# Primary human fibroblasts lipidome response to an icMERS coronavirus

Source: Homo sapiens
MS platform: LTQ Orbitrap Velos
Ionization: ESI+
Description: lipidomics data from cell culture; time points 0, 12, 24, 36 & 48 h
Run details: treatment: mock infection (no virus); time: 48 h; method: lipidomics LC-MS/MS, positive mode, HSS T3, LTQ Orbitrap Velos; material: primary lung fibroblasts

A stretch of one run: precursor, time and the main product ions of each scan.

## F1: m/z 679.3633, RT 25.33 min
peakList <- data.frame(peak_mz = c(96.934, 184.073, 185.077, 247.033, 247.202, 266.094, 301.211, 357.749, 375.965, 401.245, 423.199, 491.327, 505.346, 621.305),
  rel = c(6, 100, 11, 6, 5, 6, 28, 5, 6, 8, 8, 7, 10, 8))

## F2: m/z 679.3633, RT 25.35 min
peakList <- data.frame(peak_mz = c(184.090, 301.253, 401.297, 422.280, 491.543, 533.445, 547.492, 551.689, 620.885, 621.495, 633.151, 643.709, 661.323, 662.463),
  rel = c(31, 66, 25, 15, 19, 19, 14, 14, 13, 100, 26, 16, 95, 69))

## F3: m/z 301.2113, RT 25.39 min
peakList <- data.frame(peak_mz = c(151.089, 177.169, 203.245, 205.241, 227.179, 231.254, 239.187, 240.291, 241.263, 245.247, 255.258, 271.172, 283.340, 284.237),
  rel = c(8, 8, 13, 17, 17, 8, 10, 13, 15, 29, 22, 21, 100, 25))

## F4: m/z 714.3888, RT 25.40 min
peakList <- data.frame(peak_mz = c(181.026, 301.156, 313.120, 369.183, 557.207, 613.269, 669.331),
  rel = c(3, 3, 2, 39, 18, 100, 88))

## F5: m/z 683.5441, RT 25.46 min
peakList <- data.frame(peak_mz = c(427.296, 428.255, 429.180, 535.443, 607.718, 623.435, 625.450, 627.528, 638.480, 639.453, 647.623, 657.983, 665.516, 666.494),
  rel = c(28, 14, 44, 6, 10, 6, 18, 23, 100, 9, 73, 7, 27, 58))

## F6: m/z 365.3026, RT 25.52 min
peakList <- data.frame(peak_mz = c(97.075, 109.112, 123.057, 177.137, 203.140, 205.196, 235.233, 253.134, 291.185, 305.277, 309.211, 347.210, 348.241, 365.306),
  rel = c(20, 5, 7, 4, 5, 4, 5, 4, 6, 5, 12, 67, 17, 100))

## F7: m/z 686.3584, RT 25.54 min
peakList <- data.frame(peak_mz = c(429.248, 430.150, 431.177, 546.472, 623.349, 626.511, 627.444, 628.410, 648.584, 650.420, 651.516, 668.010, 668.682, 669.541),
  rel = c(19, 31, 44, 76, 27, 100, 54, 28, 37, 31, 39, 21, 81, 72))

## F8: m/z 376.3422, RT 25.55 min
peakList <- data.frame(peak_mz = c(149.061, 302.215),
  rel = c(17, 100))

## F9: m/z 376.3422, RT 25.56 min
peakList <- data.frame(peak_mz = c(246.184, 251.278, 278.283, 302.202, 313.230, 316.286, 318.289, 320.373, 321.228, 331.331, 341.213, 358.380, 359.389, 360.229),
  rel = c(13, 24, 12, 90, 26, 22, 17, 17, 67, 74, 15, 100, 53, 13))

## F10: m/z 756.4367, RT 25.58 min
peakList <- data.frame(peak_mz = c(146.982, 161.046, 163.068, 184.073, 207.996, 341.365, 369.180, 491.718, 588.335, 611.333, 613.267, 663.680, 669.331, 697.483),
  rel = c(14, 7, 7, 57, 6, 6, 15, 7, 7, 7, 33, 7, 100, 10))

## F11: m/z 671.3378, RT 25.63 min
peakList <- data.frame(peak_mz = c(181.026, 301.155, 302.160, 313.119, 314.124, 315.126, 369.182, 370.186, 371.188, 558.209, 559.211, 614.271, 615.275, 671.338),
  rel = c(10, 4, 5, 3, 3, 3, 21, 37, 29, 14, 27, 22, 100, 52))

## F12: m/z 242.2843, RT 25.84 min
peakList <- data.frame(peak_mz = c(57.074, 134.944, 143.108, 169.214, 171.212, 182.088, 196.156, 197.173, 200.178, 206.185, 207.109, 212.111, 224.120, 225.079),
  rel = c(100, 14, 15, 15, 16, 47, 15, 33, 13, 32, 14, 16, 58, 79))

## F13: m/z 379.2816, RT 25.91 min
peakList <- data.frame(peak_mz = c(221.147, 249.960, 263.006, 305.299, 319.216, 320.121, 321.314, 323.309, 334.313, 334.985, 343.334, 361.301, 362.366, 379.282),
  rel = c(4, 3, 3, 3, 13, 3, 3, 10, 50, 3, 7, 58, 4, 100))

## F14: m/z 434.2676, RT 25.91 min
peakList <- data.frame(peak_mz = c(98.984, 120.982, 125.000, 130.086, 137.001, 138.993, 148.989, 162.009, 163.004, 178.027, 179.035, 184.074, 376.259, 390.245),
  rel = c(2, 8, 5, 14, 33, 11, 3, 91, 28, 100, 53, 7, 3, 3))

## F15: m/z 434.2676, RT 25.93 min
peakList <- data.frame(peak_mz = c(130.074, 136.891, 161.944, 177.962, 178.969, 308.339, 321.025, 322.997, 389.382, 390.367, 398.431, 399.433, 416.446, 417.402),
  rel = c(5, 24, 33, 100, 16, 4, 6, 8, 8, 5, 4, 4, 16, 16))

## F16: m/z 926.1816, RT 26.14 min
peakList <- data.frame(peak_mz = c(339.941, 552.175, 570.149, 908.414, 909.337),
  rel = c(15, 100, 45, 3, 6))

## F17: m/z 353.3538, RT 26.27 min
peakList <- data.frame(peak_mz = c(109.046, 111.123, 137.135, 151.083, 165.147, 167.061, 191.205, 233.223, 293.172, 295.244, 317.367, 321.349, 335.330, 353.353),
  rel = c(5, 5, 4, 15, 5, 4, 6, 8, 7, 4, 15, 6, 48, 100))

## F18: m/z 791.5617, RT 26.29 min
peakList <- data.frame(peak_mz = c(221.220, 355.906, 377.987, 605.650, 606.684, 657.184, 706.393, 717.288, 739.115, 761.319, 773.816, 774.780, 783.348, 784.594),
  rel = c(3, 4, 5, 11, 100, 11, 3, 3, 6, 5, 9, 22, 44, 4))

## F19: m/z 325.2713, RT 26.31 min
peakList <- data.frame(peak_mz = c(94.971, 123.066, 137.100, 163.173, 177.154, 233.282, 265.217, 267.229, 269.209, 279.350, 281.317, 289.264, 298.368, 307.305),
  rel = c(6, 5, 6, 8, 6, 7, 7, 10, 6, 7, 10, 26, 9, 100))

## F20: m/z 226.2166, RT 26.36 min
peakList <- data.frame(peak_mz = c(72.079, 100.115, 138.007, 141.171, 152.029, 155.103, 166.166, 167.109, 183.162, 184.165, 194.246, 196.122, 208.199, 209.243),
  rel = c(23, 15, 11, 24, 8, 10, 36, 15, 10, 12, 9, 7, 100, 33))

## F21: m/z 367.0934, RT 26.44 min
peakList <- data.frame(peak_mz = c(97.126, 109.048, 111.064, 123.017, 137.028, 151.102, 165.048, 193.169, 293.195, 309.069, 311.274, 331.401, 340.021, 349.277),
  rel = c(6, 9, 11, 36, 13, 7, 8, 10, 11, 33, 52, 19, 18, 100))

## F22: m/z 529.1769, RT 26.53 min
peakList <- data.frame(peak_mz = c(155.074, 227.144, 340.225, 408.431, 447.356, 455.456, 464.459, 466.557, 469.541, 471.418, 473.215, 484.439, 510.870, 512.081),
  rel = c(6, 3, 5, 3, 3, 3, 3, 3, 4, 7, 7, 3, 7, 100))

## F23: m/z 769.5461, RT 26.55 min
peakList <- data.frame(peak_mz = c(177.125, 221.129, 265.178, 273.818, 341.373, 356.034, 378.130, 399.808, 634.961, 695.513, 717.386, 739.041, 752.665, 761.308),
  rel = c(7, 10, 7, 6, 6, 10, 7, 8, 9, 6, 17, 6, 9, 100))

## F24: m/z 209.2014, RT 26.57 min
peakList <- data.frame(peak_mz = c(83.002, 107.121, 113.045, 117.119, 123.097, 153.117, 163.209, 164.171, 167.165, 168.039, 173.102, 178.179, 191.196, 192.037),
  rel = c(4, 4, 9, 4, 4, 9, 16, 5, 18, 11, 3, 3, 100, 8))

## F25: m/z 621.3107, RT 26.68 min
peakList <- data.frame(peak_mz = c(222.927, 241.068, 279.137, 297.099, 335.293, 453.212, 509.322, 556.286, 561.398, 565.290, 566.355, 603.535, 604.452),
  rel = c(3, 3, 2, 5, 4, 7, 5, 2, 3, 100, 16, 5, 2))

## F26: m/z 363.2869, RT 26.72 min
peakList <- data.frame(peak_mz = c(111.052, 149.080, 195.245, 205.186, 233.231, 247.128, 251.271, 257.217, 265.311, 303.295, 305.311, 319.380, 327.278, 335.385),
  rel = c(8, 14, 20, 11, 15, 100, 9, 8, 40, 12, 18, 11, 17, 21))

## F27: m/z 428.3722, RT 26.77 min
peakList <- data.frame(peak_mz = c(267.244, 270.337, 318.967, 341.083, 359.091, 368.323, 369.423, 371.286, 383.365, 385.287, 393.334, 402.120, 410.487, 411.505),
  rel = c(21, 15, 43, 77, 17, 11, 100, 9, 17, 8, 14, 15, 28, 34))

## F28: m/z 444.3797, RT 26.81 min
peakList <- data.frame(peak_mz = c(323.035, 325.287, 327.366, 359.121, 381.368, 385.170, 386.224, 387.246, 399.418, 400.275, 401.230, 402.989, 426.332, 427.410),
  rel = c(17, 54, 14, 29, 21, 15, 21, 18, 40, 13, 14, 15, 100, 37))

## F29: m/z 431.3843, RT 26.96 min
peakList <- data.frame(peak_mz = c(95.009, 130.978, 149.069, 163.069, 173.071, 181.092, 191.093, 198.105, 209.091, 226.148, 227.130, 228.145, 244.055, 386.303),
  rel = c(4, 4, 5, 10, 29, 3, 7, 5, 13, 7, 4, 21, 100, 4))

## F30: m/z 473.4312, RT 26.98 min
peakList <- data.frame(peak_mz = c(128.977, 239.210, 244.137, 386.392, 389.203, 410.417, 413.260, 415.389, 417.289, 418.308, 428.489, 429.724, 445.492, 455.424),
  rel = c(22, 14, 19, 11, 11, 13, 32, 30, 59, 10, 18, 9, 13, 100))

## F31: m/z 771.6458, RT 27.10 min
peakList <- data.frame(peak_mz = c(184.052, 386.296, 398.476, 467.388, 589.576, 631.013, 685.245, 686.518, 711.951, 712.746, 727.886, 744.378, 753.514, 754.670),
  rel = c(13, 6, 5, 5, 4, 5, 6, 7, 6, 21, 7, 6, 9, 100))

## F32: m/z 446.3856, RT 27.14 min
peakList <- data.frame(peak_mz = c(283.252, 334.147, 355.278, 361.192, 373.287, 388.251, 389.303, 400.426, 401.322, 411.383, 428.381, 429.405, 430.243, 437.891),
  rel = c(10, 10, 17, 12, 12, 15, 21, 9, 10, 10, 62, 91, 100, 17))

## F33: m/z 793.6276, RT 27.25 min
peakList <- data.frame(peak_mz = c(184.008, 341.304, 407.132, 607.630, 608.644, 679.562, 692.414, 695.887, 708.470, 714.381, 732.844, 735.542, 775.610, 776.567),
  rel = c(30, 24, 20, 58, 42, 17, 20, 25, 45, 16, 20, 36, 100, 18))

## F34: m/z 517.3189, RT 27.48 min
peakList <- data.frame(peak_mz = c(117.021, 251.109, 321.165, 323.200, 377.257, 391.269, 400.239, 439.090, 445.287, 457.373, 459.428, 472.296, 499.381, 508.614),
  rel = c(11, 11, 74, 100, 69, 25, 12, 13, 14, 19, 17, 12, 90, 13))

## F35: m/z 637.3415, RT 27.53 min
peakList <- data.frame(peak_mz = c(165.031, 239.084, 241.062, 297.125, 337.024, 353.188, 393.086, 525.157, 525.223, 581.204, 581.285, 637.343),
  rel = c(14, 2, 7, 12, 2, 100, 6, 7, 23, 11, 89, 87))

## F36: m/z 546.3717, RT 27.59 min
peakList <- data.frame(peak_mz = c(270.173, 379.449, 405.990, 441.307, 459.220, 465.439, 487.383, 489.463, 501.495, 511.540, 528.493, 529.408, 537.033, 540.711),
  rel = c(7, 7, 10, 7, 8, 8, 100, 9, 17, 8, 40, 71, 7, 7))

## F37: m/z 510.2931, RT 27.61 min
peakList <- data.frame(peak_mz = c(167.946, 384.347, 449.327, 450.286, 493.604),
  rel = c(9, 2, 100, 6, 2))

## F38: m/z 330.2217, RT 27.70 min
peakList <- data.frame(peak_mz = c(99.083, 127.102, 128.954, 130.086, 136.945, 227.198, 246.879, 270.242, 311.313, 312.322),
  rel = c(20, 21, 70, 27, 26, 32, 20, 100, 32, 30))

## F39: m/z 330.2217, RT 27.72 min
peakList <- data.frame(peak_mz = c(149.863, 209.261, 217.139, 244.781, 253.103, 254.150, 254.995, 270.308, 272.281, 274.243, 285.090, 311.360, 312.344, 313.308),
  rel = c(11, 17, 7, 15, 15, 17, 8, 99, 10, 12, 10, 22, 100, 36))

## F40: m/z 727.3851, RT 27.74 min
peakList <- data.frame(peak_mz = c(493.751, 568.534, 629.520, 643.204, 654.477, 665.222, 667.561, 668.558, 669.428, 671.675, 691.334, 709.589, 710.574, 718.024),
  rel = c(14, 14, 15, 12, 13, 11, 60, 100, 25, 13, 14, 75, 77, 11))

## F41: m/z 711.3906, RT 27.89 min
peakList <- data.frame(peak_mz = c(311.243, 510.359, 612.954, 616.361, 626.416, 637.860, 650.653, 651.601, 652.819, 653.433, 672.605, 680.459, 693.554, 694.553),
  rel = c(5, 4, 5, 5, 16, 6, 5, 9, 10, 100, 5, 6, 4, 8))

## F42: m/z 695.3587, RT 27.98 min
peakList <- data.frame(peak_mz = c(593.363, 594.464, 595.585, 597.805, 607.489, 610.307, 635.212, 636.733, 637.436, 639.447, 677.592, 678.427, 680.197, 686.629),
  rel = c(16, 100, 34, 16, 22, 28, 39, 16, 42, 21, 38, 15, 25, 19))

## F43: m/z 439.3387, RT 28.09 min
peakList <- data.frame(peak_mz = c(137.130, 235.273, 253.259, 307.229, 313.259, 337.410, 355.296, 365.425, 379.223, 381.291, 383.361, 421.444, 422.465, 431.229),
  rel = c(12, 10, 14, 11, 16, 11, 23, 19, 31, 31, 53, 100, 31, 31))

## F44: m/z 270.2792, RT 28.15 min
peakList <- data.frame(peak_mz = c(124.966, 126.068, 137.084, 143.020, 183.229, 184.123, 188.978, 196.068, 198.175, 213.111, 228.235, 252.161, 253.253, 270.276),
  rel = c(2, 2, 2, 1, 2, 2, 1, 1, 2, 1, 10, 18, 11, 100))

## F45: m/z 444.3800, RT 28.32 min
peakList <- data.frame(peak_mz = c(188.167, 223.028, 224.088, 307.155, 318.277, 384.417, 386.399, 387.313, 388.253, 399.232, 426.334, 427.324, 429.049, 444.386),
  rel = c(23, 35, 30, 25, 33, 26, 22, 43, 58, 41, 85, 87, 100, 85))

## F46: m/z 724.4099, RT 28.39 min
peakList <- data.frame(peak_mz = c(467.379, 599.567, 600.488, 639.379, 641.332, 661.484, 663.481, 664.552, 665.471, 666.676, 676.858, 706.903, 707.685, 712.575),
  rel = c(27, 28, 46, 32, 24, 29, 30, 25, 31, 24, 31, 100, 27, 24))

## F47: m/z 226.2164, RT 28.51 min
peakList <- data.frame(peak_mz = c(86.038, 163.163, 167.124, 168.150, 173.163, 191.123, 208.111, 209.061),
  rel = c(4, 3, 8, 2, 27, 32, 100, 64))

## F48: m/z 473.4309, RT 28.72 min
peakList <- data.frame(peak_mz = c(90.888, 128.954, 143.092, 170.805, 174.104, 247.878, 273.216, 315.227, 338.182, 417.221, 436.336, 443.233, 454.175, 460.685),
  rel = c(18, 48, 24, 23, 38, 22, 20, 37, 100, 34, 21, 23, 26, 23))

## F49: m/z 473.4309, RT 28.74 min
peakList <- data.frame(peak_mz = c(237.236, 315.275, 338.325, 347.308, 385.352, 388.352, 414.381, 415.283, 417.251, 418.179, 428.393, 438.499, 455.431, 456.378),
  rel = c(18, 17, 14, 16, 15, 27, 16, 28, 86, 25, 28, 17, 100, 40))

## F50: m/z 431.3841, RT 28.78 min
peakList <- data.frame(peak_mz = c(163.114, 164.106, 173.083, 174.097, 198.159, 199.241, 209.138, 210.119, 227.140, 228.186, 229.168, 244.128, 245.176, 312.360),
  rel = c(12, 11, 17, 19, 11, 10, 14, 13, 19, 54, 59, 87, 100, 11))

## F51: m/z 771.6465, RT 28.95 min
peakList <- data.frame(peak_mz = c(184.030, 227.110, 398.402, 479.148, 673.771, 674.648, 683.164, 686.742, 687.585, 711.484, 712.590, 713.640, 741.410, 753.873),
  rel = c(61, 15, 31, 58, 15, 25, 22, 40, 19, 37, 100, 32, 18, 68))

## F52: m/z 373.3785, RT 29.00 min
peakList <- data.frame(peak_mz = c(128.953, 215.947, 284.265, 326.336, 343.282, 365.867, 371.273),
  rel = c(73, 49, 100, 54, 49, 65, 63))

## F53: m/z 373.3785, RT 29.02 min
peakList <- data.frame(peak_mz = c(207.146, 231.088, 269.239, 269.993, 284.247, 312.356, 315.246, 317.042, 328.353, 329.310, 337.303, 355.351, 356.372, 357.250),
  rel = c(16, 13, 14, 16, 21, 28, 61, 42, 71, 26, 18, 100, 62, 18))

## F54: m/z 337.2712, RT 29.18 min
peakList <- data.frame(peak_mz = c(95.080, 109.096, 111.142, 151.078, 169.132, 193.158, 211.184, 239.222, 277.333, 281.255, 291.315, 301.311, 302.334, 319.307),
  rel = c(10, 7, 7, 11, 8, 12, 8, 8, 9, 16, 10, 28, 10, 100))

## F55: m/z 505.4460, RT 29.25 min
peakList <- data.frame(peak_mz = c(239.151, 240.189, 281.218, 351.360, 393.403, 394.315, 445.431, 447.451, 469.474, 470.448, 488.510),
  rel = c(8, 4, 28, 4, 100, 3, 3, 3, 2, 2, 19))

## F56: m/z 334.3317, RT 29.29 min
peakList <- data.frame(peak_mz = c(123.150, 163.050, 179.183, 212.086, 224.191, 226.254, 238.248, 250.202, 252.206, 264.318, 278.261, 299.304, 316.385, 317.372),
  rel = c(6, 6, 8, 8, 7, 6, 9, 8, 7, 15, 14, 22, 17, 100))

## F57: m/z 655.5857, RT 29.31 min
peakList <- data.frame(peak_mz = c(309.260, 339.347, 341.289, 431.240, 535.438, 543.358, 551.137, 570.360, 597.479, 599.340, 600.318, 610.527, 637.518, 638.309),
  rel = c(12, 17, 11, 8, 10, 15, 15, 13, 13, 54, 9, 32, 31, 100))

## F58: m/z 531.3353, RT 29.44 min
peakList <- data.frame(peak_mz = c(97.037, 128.952, 160.990, 209.132, 223.775, 257.905, 309.161, 318.297, 361.270, 441.254, 446.357, 472.274, 475.261),
  rel = c(4, 6, 5, 4, 4, 5, 18, 4, 19, 7, 8, 5, 100))

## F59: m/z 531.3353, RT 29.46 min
peakList <- data.frame(peak_mz = c(361.320, 398.456, 441.297, 446.401, 455.373, 467.382, 468.305, 472.409, 473.283, 475.281, 486.680, 495.376, 513.478, 514.475),
  rel = c(8, 2, 6, 11, 2, 2, 2, 6, 3, 100, 7, 3, 14, 3))

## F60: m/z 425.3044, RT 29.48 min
peakList <- data.frame(peak_mz = c(141.182, 195.154, 215.207, 271.240, 303.314, 313.314, 340.336, 341.120, 365.268, 366.364, 369.310, 380.343, 407.383, 408.436),
  rel = c(4, 16, 4, 3, 9, 5, 5, 4, 5, 3, 100, 4, 29, 12))
